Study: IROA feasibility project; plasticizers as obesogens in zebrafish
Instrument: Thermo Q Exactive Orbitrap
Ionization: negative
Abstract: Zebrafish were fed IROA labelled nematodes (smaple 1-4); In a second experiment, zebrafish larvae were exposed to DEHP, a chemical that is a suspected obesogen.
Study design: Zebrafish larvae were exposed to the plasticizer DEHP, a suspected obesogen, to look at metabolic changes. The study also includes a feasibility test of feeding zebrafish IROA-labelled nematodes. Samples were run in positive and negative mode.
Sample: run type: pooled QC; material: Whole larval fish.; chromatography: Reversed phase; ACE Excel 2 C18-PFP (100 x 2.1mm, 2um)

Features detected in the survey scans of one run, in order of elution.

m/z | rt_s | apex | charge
736.222 | 54 | 1.5e5 | -
389.061 | 54 | 1.3e5 | -
134.990 | 54 | 1.2e5 | -
132.995 | 54 | 9.6e4 | -
84.008 | 54 | 6.9e4 | -
649.079 | 54 | 1.9e5 | 1
752.193 | 54 | 7.8e4 | -
290.560 | 54 | 2.2e5 | -
897.245 | 54 | 7.6e4 | -
627.091 | 54 | 6.7e4 | -
336.052 | 55 | 1.7e5 | -
404.064 | 55 | 8.1e4 | -
207.014 | 55 | 5.2e5 | -
182.045 | 55 | 4.4e5 | 1
329.030 | 55 | 2.1e5 | -
264.965 | 55 | 7.6e4 | -
86.024 | 55 | 7.0e4 | -
157.037 | 55 | 1.4e5 | -
138.056 | 56 | 2.0e5 | -
419.024 | 56 | 8.9e4 | -
171.077 | 56 | 8.2e4 | -
291.602 | 56 | 3.1e5 | 1
290.577 | 56 | 1.1e5 | -
766.260 | 57 | 3.2e5 | 1
72.993 | 57 | 2.5e5 | -
290.573 | 57 | 1.7e5 | -
117.019 | 57 | 1.2e5 | -
88.902 | 57 | 8.3e4 | -
87.008 | 57 | 4.6e5 | -
151.007 | 57 | 4.2e5 | -
905.381 | 57 | 3.8e5 | 1
927.362 | 57 | 1.1e5 | 1
782.228 | 57 | 8.2e4 | -
280.140 | 57 | 6.8e4 | -
542.185 | 57 | 1.3e5 | 1
155.874 | 57 | 7.6e4 | -
613.293 | 57 | 3.6e5 | 1
703.291 | 57 | 1.1e5 | -
501.195 | 57 | 1.0e5 | 1
564.165 | 57 | 7.3e4 | -
157.871 | 57 | 6.7e4 | -
112.040 | 58 | 2.3e5 | -
190.018 | 58 | 1.8e5 | -
193.035 | 58 | 9.3e4 | -
635.274 | 58 | 6.6e4 | -
248.114 | 58 | 6.6e4 | -
196.074 | 58 | 3.5e5 | 1
173.093 | 58 | 3.2e5 | 1
474.170 | 58 | 2.3e5 | 1
89.075 | 58 | 1.6e5 | -
178.880 | 58 | 4.3e5 | -
88.899 | 58 | 1.5e5 | -
274.091 | 58 | 6.7e4 | -
155.046 | 58 | 1.9e5 | -
102.019 | 58 | 1.5e5 | -
180.878 | 58 | 1.9e5 | -
219.080 | 59 | 2.3e5 | 1
196.028 | 59 | 1.2e5 | -
96.960 | 59 | 1.3e5 | -
425.041 | 59 | 6.7e4 | -
280.104 | 59 | 7.3e4 | -
187.022 | 60 | 1.3e5 | -
264.830 | 60 | 1.1e5 | -
287.835 | 60 | 8.8e4 | -
256.990 | 60 | 1.7e5 | 1
88.965 | 60 | 1.5e5 | -
351.996 | 60 | 1.1e5 | -
90.992 | 60 | 2.8e5 | -
201.027 | 60 | 1.5e5 | -
158.020 | 60 | 1.0e5 | -
115.015 | 61 | 1.2e5 | -
164.927 | 61 | 1.2e5 | -
291.022 | 61 | 1.0e5 | -
118.051 | 61 | 7.5e4 | -
144.030 | 61 | 5.2e5 | 1
89.075 | 61 | 2.1e5 | -
88.899 | 61 | 1.7e5 | -
146.961 | 61 | 1.4e5 | -
178.984 | 61 | 1.3e5 | -
228.959 | 61 | 1.9e5 | 1
201.135 | 61 | 1.2e5 | -
188.093 | 61 | 3.6e5 | 1
126.019 | 61 | 2.1e5 | -
89.076 | 61 | 1.3e5 | -
102.956 | 61 | 1.2e5 | -
84.990 | 61 | 1.0e5 | -
88.902 | 61 | 9.7e4 | -
146.939 | 61 | 8.3e4 | -
178.064 | 61 | 7.2e4 | -
156.975 | 62 | 3.6e5 | 1
239.077 | 62 | 1.6e5 | 1
216.939 | 62 | 6.7e4 | -
218.946 | 62 | 1.7e5 | -
160.025 | 62 | 1.9e5 | -
199.011 | 62 | 6.6e4 | -
244.992 | 62 | 1.5e5 | -
88.967 | 62 | 9.5e4 | -
353.010 | 62 | 4.0e5 | 1
115.004 | 62 | 3.8e5 | 1
190.928 | 62 | 8.6e4 | -
